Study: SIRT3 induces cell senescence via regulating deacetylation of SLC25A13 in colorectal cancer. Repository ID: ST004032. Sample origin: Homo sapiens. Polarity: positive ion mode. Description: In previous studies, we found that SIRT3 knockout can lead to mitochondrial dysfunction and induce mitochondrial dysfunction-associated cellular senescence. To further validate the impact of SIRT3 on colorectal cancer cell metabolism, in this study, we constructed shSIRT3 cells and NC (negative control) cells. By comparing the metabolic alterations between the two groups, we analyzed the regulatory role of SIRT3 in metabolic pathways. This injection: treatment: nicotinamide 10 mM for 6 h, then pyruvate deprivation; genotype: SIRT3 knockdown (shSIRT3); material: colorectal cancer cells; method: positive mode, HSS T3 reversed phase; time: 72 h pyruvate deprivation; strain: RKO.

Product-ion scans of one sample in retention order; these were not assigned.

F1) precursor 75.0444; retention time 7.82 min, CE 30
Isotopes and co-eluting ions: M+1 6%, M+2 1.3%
strong (>30%): 75.0444
medium (5-30%): 57.0341
weak (<5%): 56.9653 58.0293 58.0657

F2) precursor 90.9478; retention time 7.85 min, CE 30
strong (>30%): 65.0391 72.9375 90.9479
medium (5-30%): 56.9653 73.0472
weak (<5%): 62.9898 63.0328 73.0839 73.9376

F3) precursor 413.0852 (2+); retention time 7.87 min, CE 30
strong (>30%): 84.0447 130.0495 177.0322 208.0596 231.0426
medium (5-30%): 74.0063 76.0397 81.0338 97.0285 98.9842 226.0700 235.0195 243.0422 355.0713

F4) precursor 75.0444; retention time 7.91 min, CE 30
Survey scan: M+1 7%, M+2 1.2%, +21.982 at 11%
strong (>30%): 75.0445
medium (5-30%): 57.0341
weak (<5%): 58.0294 58.0657

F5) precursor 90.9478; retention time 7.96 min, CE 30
strong (>30%): 72.9376 90.9479
medium (5-30%): 56.9655 63.0333 65.0391 73.0473
weak (<5%): 55.9346 56.9679 61.0106 73.0842 73.9380

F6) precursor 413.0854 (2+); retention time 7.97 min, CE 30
strong (>30%): 84.0447 130.0494 177.0320 208.0595
medium (5-30%): 74.0063 76.0397 81.0338 97.0285 98.9842 231.0426 235.0191 243.0421 355.0707 386.0991

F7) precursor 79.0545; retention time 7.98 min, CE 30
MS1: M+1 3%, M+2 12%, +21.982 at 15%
strong (>30%): 63.9983 79.0546
medium (5-30%): 53.0029 53.0392 56.9654 61.0112 67.5104 76.5155 77.0389
weak (<5%): 51.0236 53.9979 62.0189 62.9905 76.0179

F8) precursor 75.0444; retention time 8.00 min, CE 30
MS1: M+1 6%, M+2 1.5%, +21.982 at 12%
strong (>30%): 75.0444
medium (5-30%): 57.0341
weak (<5%): 58.0294 58.0656

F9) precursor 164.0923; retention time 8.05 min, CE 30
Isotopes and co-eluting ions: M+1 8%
strong (>30%): 164.0924
weak (<5%): 123.0436 146.0228

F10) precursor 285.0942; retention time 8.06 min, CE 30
strong (>30%): 152.0561 153.0593
medium (5-30%): 153.0399
weak (<5%): 57.0340 70.0656 73.0287 84.0444 85.0285 115.0388 133.0491 154.0605

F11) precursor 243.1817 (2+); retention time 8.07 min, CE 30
strong (>30%): 102.0914 123.1165 193.1377 243.1819 345.2366
medium (5-30%): 57.0705 62.0606 84.0811 85.0651 102.0550 180.1010 193.6393 202.1064 302.1946

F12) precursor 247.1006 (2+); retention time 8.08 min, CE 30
strong (>30%): 72.0812 84.0447 112.1119 118.0860 130.0494 158.1169 192.5822 201.1589 215.5848
medium (5-30%): 141.0690 179.0476 184.0961 224.0981 230.1014

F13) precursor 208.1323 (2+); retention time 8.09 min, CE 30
strong (>30%): 149.0591 208.1322
medium (5-30%): 166.0855
weak (<5%): 56.0502 58.0657 60.0813 94.0652 121.0645 134.0595 146.0595 150.0638 162.0741 167.0892 192.0646

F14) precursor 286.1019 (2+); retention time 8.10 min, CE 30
strong (>30%): 112.0504 154.0605
medium (5-30%): 70.0656 84.0446 130.0493 152.0561 173.0914
weak (<5%): 86.0966 116.0702 122.0709 144.1013 153.0607 155.0643 241.1546

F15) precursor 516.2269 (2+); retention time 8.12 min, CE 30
strong (>30%): 121.0280 126.0546 167.0332 189.1225 204.0859 274.0907 375.2220
medium (5-30%): 72.0812 138.0542 186.0754 187.1070 197.0438 286.1745 366.1371

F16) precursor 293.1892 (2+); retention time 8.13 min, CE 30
strong (>30%): 123.1165 143.0935 193.1377 202.1064 293.1894
medium (5-30%): 81.0702 85.0650 102.0914 145.0489 193.6393 243.1453 245.1484 302.1946 345.2367

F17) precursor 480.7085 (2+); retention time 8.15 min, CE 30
strong (>30%): 70.0656 84.0448 86.0967 126.0544 129.1017 159.1118 162.0211 179.0471 187.1070 204.0861 274.0905 339.2876
medium (5-30%): 84.0812 340.2917

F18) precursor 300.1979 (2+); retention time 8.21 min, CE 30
strong (>30%): 123.1165 136.0612 143.0935 193.1376 202.1064 216.1220 250.1531 300.1964
medium (5-30%): 70.0656 85.0650 102.0913 116.0704 159.0645 193.6392

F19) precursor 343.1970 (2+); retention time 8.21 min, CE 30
strong (>30%): 123.1165 143.0935 202.1064 243.1454 343.1970
medium (5-30%): 70.0656 81.0702 86.0966 116.0705 143.5952 145.0490 162.0754 243.6469 402.2104

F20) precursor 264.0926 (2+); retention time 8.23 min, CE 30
strong (>30%): 84.0446 120.0805 146.0957 179.0477 192.1010
medium (5-30%): 76.0219 103.0541 122.0709 130.0494 131.0485 162.0212 209.5743 232.5766 241.0898

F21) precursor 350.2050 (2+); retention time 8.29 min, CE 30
strong (>30%): 123.1165 143.0935 202.1063 216.1220 243.1453 250.1530 350.2049
medium (5-30%): 81.0702 143.5951 145.0489 156.1012 159.0644 243.6469 250.6547

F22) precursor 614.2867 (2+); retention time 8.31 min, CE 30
strong (>30%): 167.0332 274.0906 286.1746 357.2114 456.2794
medium (5-30%): 121.0281 126.0546 186.0753 187.1068 197.0436 204.0857 292.1010 339.2010 438.2690

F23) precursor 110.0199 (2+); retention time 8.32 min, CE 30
strong (>30%): 87.0043 88.0044 97.0096
medium (5-30%): 69.0704 77.9991 82.0654 96.0094 98.5120 99.5123 106.0147 113.9635 115.9638 131.9737 133.9741

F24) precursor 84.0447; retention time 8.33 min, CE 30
strong (>30%): 84.0447
medium (5-30%): 56.0501
weak (<5%): 53.0028 57.0340 67.0547

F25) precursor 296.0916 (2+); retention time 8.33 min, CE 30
strong (>30%): 84.0446 130.0494 196.0543 251.5680
medium (5-30%): 76.0397 120.0111 120.0804 167.0891 179.0475 195.0466 229.0346 232.0501 252.0695 308.0895

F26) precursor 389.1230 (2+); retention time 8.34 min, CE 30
strong (>30%): 84.0446 130.0494
medium (5-30%): 76.0397 112.0391 213.9980 222.0695 253.0334 270.0600 273.0887 324.6022 355.0762 373.0865 502.1283 519.1566

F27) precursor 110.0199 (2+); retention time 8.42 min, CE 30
strong (>30%): 87.0042 88.0044 97.0096
medium (5-30%): 69.0703 77.9990 86.5058 96.0094 98.5120 99.5123 106.0148 113.9635 115.9638 131.9737 133.9740

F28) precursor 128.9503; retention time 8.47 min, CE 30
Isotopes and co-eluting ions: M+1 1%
strong (>30%): 84.0447
medium (5-30%): 84.0810 128.9503
weak (<5%): 55.9350 56.0501

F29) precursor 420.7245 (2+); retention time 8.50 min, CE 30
strong (>30%): 86.0967 110.0712 132.1014
medium (5-30%): 60.0450 74.0604 102.0549 130.0495 136.0612 267.1073 302.1649 323.1695 467.2227 596.2639 709.3467

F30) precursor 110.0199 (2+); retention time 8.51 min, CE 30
strong (>30%): 87.0043 88.0045 97.0096
medium (5-30%): 77.9990 82.0655 96.0094 98.5121 99.5123 113.9635 115.9638 131.9738 133.9742
weak (<5%): 69.0704 106.0147

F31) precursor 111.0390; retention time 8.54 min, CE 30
strong (>30%): 88.0045 97.0096
medium (5-30%): 69.0703 89.0022 98.0073 106.0147
weak (<5%): 55.0548 68.0499 70.9423 78.9991 83.0495 87.0043 95.0124 107.0122

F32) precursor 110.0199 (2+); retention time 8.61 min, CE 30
strong (>30%): 87.0042 88.0044 97.0096
medium (5-30%): 69.0703 77.9990 87.5058 96.0094 98.5121 99.5122 113.9635 115.9639 131.9737 133.9742
weak (<5%): 86.5058

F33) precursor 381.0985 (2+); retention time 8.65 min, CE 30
strong (>30%): 160.0420
medium (5-30%): 114.0370 122.0266 130.0494 161.0457 176.0698 177.0320 217.0629 220.0415 231.0422 235.0192 298.0509 473.1129 527.1245

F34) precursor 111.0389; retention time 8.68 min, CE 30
strong (>30%): 88.0044 97.0096
medium (5-30%): 55.0549 69.0703 78.9991 89.0021 98.0073 106.0147
weak (<5%): 68.0500 69.0339 70.9582 83.0495 84.0811 87.0042

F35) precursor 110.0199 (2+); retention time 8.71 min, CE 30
strong (>30%): 87.0043 88.0044 97.0096
medium (5-30%): 69.0703 77.9991 82.0654 96.0094 98.5120 99.5122 106.0147 113.9635 115.9638 131.9737 133.9742

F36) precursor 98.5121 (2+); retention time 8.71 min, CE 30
strong (>30%): 81.0702
medium (5-30%): 55.0549 57.0341 70.0656 79.0546 87.0042
weak (<5%): 53.0392 56.9654 71.0496 88.0044 97.0096 100.0757 113.9635 131.9737

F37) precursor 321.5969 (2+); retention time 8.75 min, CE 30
strong (>30%): 160.0420
medium (5-30%): 76.0219 91.0544 114.0370 162.0213 176.0699 179.0475 217.0632 218.0586 220.0413 233.0578 290.0956 308.0896 336.0993

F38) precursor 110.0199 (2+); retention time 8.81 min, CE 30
strong (>30%): 87.0043 88.0044 97.0096
medium (5-30%): 77.9990 87.5058 96.0094 98.5120 99.5123 106.0148 113.9635 115.9639 116.9718 131.9738 133.9741

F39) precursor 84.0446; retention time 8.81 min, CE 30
strong (>30%): 84.0447
medium (5-30%): 56.0501
weak (<5%): 53.0027 67.0547

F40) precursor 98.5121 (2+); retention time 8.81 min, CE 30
strong (>30%): 81.0702
medium (5-30%): 55.0549 70.0656 79.0546 87.0043
weak (<5%): 53.0392 56.9654 57.0340 71.0496 83.0130 88.0044 97.0096 100.0757 113.9637

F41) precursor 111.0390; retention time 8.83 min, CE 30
strong (>30%): 88.0044 97.0096
medium (5-30%): 69.0703 89.0021 98.0072 106.0147
weak (<5%): 55.0548 68.0499 70.9421 70.9583 78.9991 83.0496 87.0043 107.0124

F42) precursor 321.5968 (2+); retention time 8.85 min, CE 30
strong (>30%): 160.0420
medium (5-30%): 76.0219 91.0544 114.0370 161.0459 162.0213 176.0700 179.0477 217.0632 218.0582 220.0409 233.0575 308.0896 336.0996

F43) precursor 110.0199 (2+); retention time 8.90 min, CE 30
strong (>30%): 87.0043 88.0045 97.0096
medium (5-30%): 69.0703 77.9991 96.0094 98.5121 99.5123 113.9635 115.9639 116.9717 131.9739 133.9741
weak (<5%): 87.5055

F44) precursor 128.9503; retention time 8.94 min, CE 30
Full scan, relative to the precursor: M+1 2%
strong (>30%): 84.0447
medium (5-30%): 84.0810 128.9503
weak (<5%): 55.9350 56.0501

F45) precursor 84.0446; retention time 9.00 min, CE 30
strong (>30%): 84.0447
medium (5-30%): 56.0501
weak (<5%): 53.0029 67.0547

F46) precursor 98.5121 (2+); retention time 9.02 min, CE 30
strong (>30%): 81.0702
medium (5-30%): 55.0548 70.0656 79.0546 87.0043
weak (<5%): 53.0391 56.9654 57.0341 67.7816 71.0496 88.0045 100.0757 113.9633 116.9946

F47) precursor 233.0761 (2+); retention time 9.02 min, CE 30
strong (>30%): 55.0549 83.0858 145.0601 236.9986
medium (5-30%): 76.0397 84.0891 109.9728 130.0494 133.9724 169.0346 236.0147
weak (<5%): 192.0363 199.0704 238.9939

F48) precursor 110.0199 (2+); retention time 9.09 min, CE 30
strong (>30%): 87.0043 88.0045 97.0096
medium (5-30%): 77.9991 87.5060 96.0095 98.5121 99.5124 106.0148 113.9635 115.9639 131.9738 133.9742
weak (<5%): 86.5057

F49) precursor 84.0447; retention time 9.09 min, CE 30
strong (>30%): 84.0447
medium (5-30%): 56.0501
weak (<5%): 53.0028 67.0546

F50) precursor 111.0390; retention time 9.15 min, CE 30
strong (>30%): 88.0045 97.0096
medium (5-30%): 69.0704 89.0022 98.0073 106.0149
weak (<5%): 55.0549 68.0499 69.0340 78.9991 84.0811 87.0042 95.0123 107.0121

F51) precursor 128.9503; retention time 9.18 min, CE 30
strong (>30%): 84.0447
medium (5-30%): 84.0810
weak (<5%): 55.9350 56.0501 128.9503

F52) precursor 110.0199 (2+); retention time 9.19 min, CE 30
strong (>30%): 87.0043 88.0044 97.0096
medium (5-30%): 77.9990 96.0094 98.5120 99.5123 106.0148 113.9634 115.9639 131.9737 133.9741
weak (<5%): 87.5057 116.9716

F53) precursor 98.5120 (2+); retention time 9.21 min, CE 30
strong (>30%): 81.0702
medium (5-30%): 55.0549 70.0656 79.0546 87.0042
weak (<5%): 53.0392 56.9654 57.0340 71.0495 88.0044 97.0096 100.0758 113.9632 116.9944

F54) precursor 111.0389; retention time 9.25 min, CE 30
strong (>30%): 88.0045 97.0096
medium (5-30%): 69.0703 89.0021 98.0073 106.0147
weak (<5%): 55.0549 68.0499 69.0340 78.9991 83.0494 87.0043 95.0123 107.0124

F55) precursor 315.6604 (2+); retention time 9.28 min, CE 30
strong (>30%): 76.0219 162.0212 162.1194 179.0477 264.1945 288.1941
medium (5-30%): 84.0447 130.0495 162.6211 233.0577 298.1419 306.2044 308.0894 323.2312

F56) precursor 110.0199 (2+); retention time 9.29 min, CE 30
strong (>30%): 87.0043 88.0044 97.0096
medium (5-30%): 77.9991 86.5057 96.0094 98.5121 99.5123 108.5176 113.9635 115.9638 116.9716 131.9737 133.9742

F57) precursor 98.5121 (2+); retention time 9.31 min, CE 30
strong (>30%): 81.0702
medium (5-30%): 55.0549 70.0656 71.0496 79.0546 87.0043
weak (<5%): 53.0393 56.9654 57.0342 88.0044 97.0097 100.0758 113.9633 116.9945

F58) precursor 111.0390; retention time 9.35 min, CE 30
strong (>30%): 88.0044 97.0096
medium (5-30%): 69.0703 78.9990 89.0022 98.0073 106.0148
weak (<5%): 55.0549 68.0498 70.9583 87.0042 95.0123 100.0136 107.0124

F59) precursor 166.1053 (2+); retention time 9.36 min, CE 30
strong (>30%): 86.9901 114.1093 120.0805
medium (5-30%): 58.9956 83.0858 84.9599 95.0856 104.5884 105.0004 114.6111 134.5896 142.9663 143.1028 210.1842

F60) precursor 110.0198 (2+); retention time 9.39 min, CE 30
strong (>30%): 87.0043 88.0044 97.0096
medium (5-30%): 77.9990 96.0094 98.5121 99.5123 106.0148 113.9635 115.9639 116.9718 131.9738 133.9741
weak (<5%): 87.5058

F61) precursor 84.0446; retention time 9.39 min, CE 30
strong (>30%): 84.0447
medium (5-30%): 56.0501
weak (<5%): 53.0028 67.0546 72.9417

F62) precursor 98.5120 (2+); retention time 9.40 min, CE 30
strong (>30%): 81.0702
medium (5-30%): 55.0548 70.0656 79.0545 87.0043
weak (<5%): 53.0393 56.9654 57.0341 71.0496 97.0097 100.0757 113.9635 116.9945 131.9738

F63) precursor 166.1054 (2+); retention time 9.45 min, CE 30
strong (>30%): 114.1093 120.0805
medium (5-30%): 58.9956 83.0857 84.9600 86.9901 95.0856 104.5884 105.0004 114.6111 134.5896 142.9663 143.1028 210.1842

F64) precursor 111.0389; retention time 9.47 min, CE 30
strong (>30%): 88.0044 97.0096
medium (5-30%): 69.0703 89.0021 98.0073 106.0147
weak (<5%): 55.0549 68.0499 78.9990 83.0494 87.0043 95.0123 100.0136 107.0123

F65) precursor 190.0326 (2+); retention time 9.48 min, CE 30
strong (>30%): 178.5248 187.5300 190.0332 200.0810
medium (5-30%): 113.9635 116.9717 131.9736 166.0274 166.9423 169.5191 176.0222 179.0262 225.0759 242.0790

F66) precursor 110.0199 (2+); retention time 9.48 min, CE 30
strong (>30%): 87.0042 88.0044 97.0096
medium (5-30%): 77.9990 86.5057 87.5059 96.0094 98.5120 99.5123 106.0147 113.9634 115.9638 131.9737 133.9741

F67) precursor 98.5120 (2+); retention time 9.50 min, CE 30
strong (>30%): 81.0702
medium (5-30%): 55.0549 70.0656 79.0546 87.0042
weak (<5%): 53.0392 56.9653 57.0341 71.0495 88.0045 97.0097 100.0759 113.9633 116.9946

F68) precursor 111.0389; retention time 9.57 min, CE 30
strong (>30%): 88.0045 97.0096
medium (5-30%): 89.0021 98.0073 106.0147
weak (<5%): 55.0549 57.9354 68.0500 69.0703 78.9990 83.0494 87.0042 95.0124 107.0125

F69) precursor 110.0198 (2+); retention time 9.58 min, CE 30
strong (>30%): 87.0043 88.0044 97.0096
medium (5-30%): 77.9990 86.5057 96.0094 98.5120 99.5123 106.0147 113.9635 115.9638 116.9718 131.9738 133.9740

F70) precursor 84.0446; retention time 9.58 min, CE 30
strong (>30%): 84.0447
medium (5-30%): 56.0501
weak (<5%): 53.0028 57.0534 67.0546

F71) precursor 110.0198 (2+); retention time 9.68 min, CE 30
strong (>30%): 87.0043 88.0044 97.0096
medium (5-30%): 77.9990 86.5060 96.0094 98.5120 99.5123 106.0148 113.9635 115.9638 116.9718 131.9737 133.9741

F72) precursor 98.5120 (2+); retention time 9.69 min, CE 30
strong (>30%): 81.0702
medium (5-30%): 55.0548 57.0341 70.0655 79.0546 87.0043
weak (<5%): 53.0392 56.9653 71.0495 88.0044 97.0096 100.0756 113.9637 116.9943

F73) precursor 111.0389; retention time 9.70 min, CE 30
strong (>30%): 88.0045 97.0096
medium (5-30%): 89.0021 98.0073 106.0147
weak (<5%): 55.0548 68.0499 69.0703 78.9992 83.0494 87.0042 95.0122 100.0136 107.0125

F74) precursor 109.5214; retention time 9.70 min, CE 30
strong (>30%): 87.0042
medium (5-30%): 77.9989 88.0044 96.0094 97.0096
weak (<5%): 67.0547 68.9940 72.9376 81.0703 82.0654 86.0066 90.9478 94.0121 106.0148

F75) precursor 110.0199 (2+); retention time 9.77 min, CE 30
strong (>30%): 87.0043 88.0045 97.0096
medium (5-30%): 77.9990 86.5057 96.0094 98.5120 99.5122 106.0147 113.9635 115.9639 116.9718 131.9738 133.9741

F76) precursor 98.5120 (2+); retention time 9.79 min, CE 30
strong (>30%): 81.0702
medium (5-30%): 55.0549 70.0655 79.0546 87.0042
weak (<5%): 53.0392 56.9654 57.0341 57.9354 71.0496 88.0046 97.0097 100.0757 116.9944

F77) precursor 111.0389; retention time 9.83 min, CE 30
strong (>30%): 88.0045 97.0096
medium (5-30%): 89.0022 98.0073 106.0147
weak (<5%): 55.0549 57.9353 68.0499 69.0703 78.9991 83.0494 87.0042 95.0124 107.0123

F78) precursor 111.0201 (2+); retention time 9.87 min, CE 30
strong (>30%): 88.0045 97.0096
medium (5-30%): 89.0021 98.0073 99.5123 106.0148 108.5174 115.9639 116.9719 117.9593 133.9741
weak (<5%): 78.9992 97.5118 100.5100

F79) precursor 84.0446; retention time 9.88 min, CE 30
strong (>30%): 84.0447
medium (5-30%): 53.0028 56.0501
weak (<5%): 57.0341 67.0547

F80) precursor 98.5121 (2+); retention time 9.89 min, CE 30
strong (>30%): 81.0702
medium (5-30%): 55.0548 70.0656 79.0546 100.0761
weak (<5%): 53.0393 56.9654 57.0341 71.0497 83.0131 87.0042 88.0044 97.0098 116.9944

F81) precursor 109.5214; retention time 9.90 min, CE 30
strong (>30%): 87.0043
medium (5-30%): 77.9991 88.0045 96.0095 97.0097
weak (<5%): 67.0547 72.9377 74.9981 82.0654 86.0067 90.9479 94.0119 98.0137 106.0149

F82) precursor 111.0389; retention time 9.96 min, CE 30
strong (>30%): 88.0044 97.0096
medium (5-30%): 89.0021 98.0073 106.0147
weak (<5%): 57.9354 69.0704 69.9942 78.9992 83.0494 87.0042 95.0123 100.0135 107.0125

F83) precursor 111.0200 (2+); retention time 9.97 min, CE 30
strong (>30%): 88.0044 97.0096
medium (5-30%): 78.9992 89.0021 98.0073 99.5123 100.5100 106.0147 108.5174 115.9639 116.9717 117.9593 133.9741
weak (<5%): 97.5119

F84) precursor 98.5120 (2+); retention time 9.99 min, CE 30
strong (>30%): 81.0702
medium (5-30%): 55.0548 70.0656 79.0546 87.0042
weak (<5%): 53.0392 57.0341 57.9354 71.0496 88.0046 97.0096 100.0757 115.9641 116.9945

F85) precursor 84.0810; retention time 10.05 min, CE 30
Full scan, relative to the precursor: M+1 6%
strong (>30%): 56.0501
medium (5-30%): 53.0027 84.0810

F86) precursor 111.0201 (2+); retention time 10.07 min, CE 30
strong (>30%): 88.0044 97.0096
medium (5-30%): 89.0021 98.0072 99.5123 106.0148 108.5174 115.9638 116.9718 117.9594 133.9741
weak (<5%): 78.9992 100.5099 135.9693

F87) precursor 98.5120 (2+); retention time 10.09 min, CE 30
strong (>30%): 81.0702
medium (5-30%): 55.0549 70.0656 71.0497 79.0546
weak (<5%): 53.0393 56.9654 57.0341 57.9354 87.0043 88.0045 97.0096 100.0756 116.9945

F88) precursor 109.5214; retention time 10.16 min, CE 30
strong (>30%): 87.0043
medium (5-30%): 77.9990 88.0044 96.0094 97.0096
weak (<5%): 67.0547 72.9374 74.9981 81.0701 82.0655 86.0067 94.0119 98.0138 106.0148

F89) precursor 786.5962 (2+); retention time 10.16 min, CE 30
strong (>30%): 184.0726
medium (5-30%): 786.5950
weak (<5%): 124.9995 185.0760 282.2776

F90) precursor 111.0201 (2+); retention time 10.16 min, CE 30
strong (>30%): 88.0045 97.0096
medium (5-30%): 89.0021 98.0073 99.5123 106.0147 108.5175 115.9639 116.9719 117.9592 133.9741
weak (<5%): 78.9991 100.5100 135.9692

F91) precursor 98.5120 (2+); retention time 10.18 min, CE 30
strong (>30%): 81.0702
medium (5-30%): 55.0548 70.0656 79.0546
weak (<5%): 53.0392 55.0185 57.0342 57.9353 71.0497 83.0129 87.0045 97.0099 100.0759 116.9946
